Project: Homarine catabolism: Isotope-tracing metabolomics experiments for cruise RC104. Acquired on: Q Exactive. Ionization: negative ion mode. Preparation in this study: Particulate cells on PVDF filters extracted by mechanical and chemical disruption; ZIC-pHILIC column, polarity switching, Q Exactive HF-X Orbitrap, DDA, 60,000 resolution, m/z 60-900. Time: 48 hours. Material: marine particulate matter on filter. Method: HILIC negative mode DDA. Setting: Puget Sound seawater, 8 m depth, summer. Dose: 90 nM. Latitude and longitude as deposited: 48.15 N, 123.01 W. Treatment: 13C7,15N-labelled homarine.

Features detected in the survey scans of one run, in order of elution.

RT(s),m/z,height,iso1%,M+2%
835,214.0808,1.1e5,-,-
835,158.0072,5.4e4,-,-
835,340.9159,1.8e4,-,-
835,302.9210,1.6e4,-,-
835,221.9431,1.4e4,-,-
838,222.9293,3.1e4,-,-
838,142.9797,1.8e4,-,-
838,160.9532,1.6e4,-,-
839,131.0350,8.4e4,-,-
839,150.9583,4.0e4,-,-
839,90.0084,3.6e4,-,-
839,172.0618,3.1e4,-,-
839,133.0395,3.0e4,-,-
839,119.0237,2.5e4,-,-
839,136.8618,1.9e4,-,-
839,261.9128,1.8e4,-,-
839,150.0297,1.7e4,-,-
839,273.9248,1.5e4,-,-
839,185.0824,1.5e4,-,-
840,148.0505,1.2e5,-,-
840,105.0445,1.2e5,-,-
840,123.0551,1.1e5,-,-
840,122.0347,1.1e5,-,-
840,65.0132,1.1e5,-,-
840,82.0284,9.8e4,-,-
840,163.0615,9.5e4,-,-
840,134.0347,9.3e4,-,-
840,130.0398,8.6e4,-,-
840,100.9843,8.5e4,-,-
840,68.0128,8.4e4,-,-
840,121.0507,8.2e4,-,-
840,110.0347,7.9e4,-,-
840,150.0661,7.1e4,-,-
840,118.0397,7.1e4,-,-
840,95.0237,7.0e4,-,-
840,157.0509,6.9e4,-,-
840,107.0237,6.6e4,-,-
840,133.0507,6.5e4,-,-
840,108.0190,6.0e4,-,-
840,171.0666,6.0e4,-,-
840,159.0666,5.9e4,-,-
840,111.0550,5.9e4,-,-
840,124.0503,5.2e4,-,-
840,66.0084,5.2e4,-,-
840,86.0233,5.0e4,-,-
840,138.0661,4.9e4,-,-
840,97.0393,4.8e4,-,-
840,93.0081,4.7e4,-,-
840,99.0186,4.6e4,-,-
840,125.0344,4.5e4,-,-
840,149.0458,4.5e4,-,-
840,162.0662,4.4e4,-,-
840,121.0394,4.4e4,-,-
840,175.0615,4.4e4,-,-
840,96.0553,4.2e4,-,-
840,147.0665,4.2e4,-,-
840,188.9534,4.1e4,-,-
840,177.0772,3.7e4,-,-
840,186.0775,3.6e4,-,-
840,65.9972,3.5e4,-,-
840,208.9491,3.3e4,-,-
840,113.0343,3.3e4,-,-
840,173.0822,3.3e4,-,-
840,146.0713,3.2e4,-,-
840,189.0772,3.2e4,-,-
840,137.0344,3.1e4,-,-
840,134.0711,3.1e4,-,-
840,146.0348,3.0e4,-,-
840,111.0187,2.9e4,-,-
840,187.0615,2.9e4,-,-
840,108.0554,2.7e4,-,-
840,96.0077,2.4e4,-,-
840,202.0726,2.3e4,-,-
840,152.0453,2.3e4,-,-
840,140.0453,2.1e4,-,-
840,160.0505,2.0e4,-,-
840,135.0550,1.9e4,-,-
840,198.0778,1.9e4,-,-
840,94.0284,1.8e4,-,-
840,89.0131,1.7e4,-,-
840,127.0500,1.7e4,-,-
840,174.0663,1.7e4,-,-
840,118.0034,1.5e4,-,-
840,123.0187,1.5e4,-,-
840,110.0234,1.3e4,-,-
841,149.9615,4.5e4,-,-
841,214.9329,2.9e4,-,-
841,254.9225,1.8e4,-,-
841,250.9218,1.7e4,-,-
841,267.9023,1.7e4,-,-
841,61.0205,1.3e4,-,-
843,191.9748,6.4e4,-,-
843,61.0360,3.9e4,-,-
843,174.9401,2.9e4,-,-
843,101.0343,2.0e4,-,-
843,316.9011,1.8e4,-,-
843,241.9228,1.6e4,-,-
844,61.9980,2.8e4,-,-
844,146.0236,2.7e4,-,-
844,193.9723,2.3e4,-,-
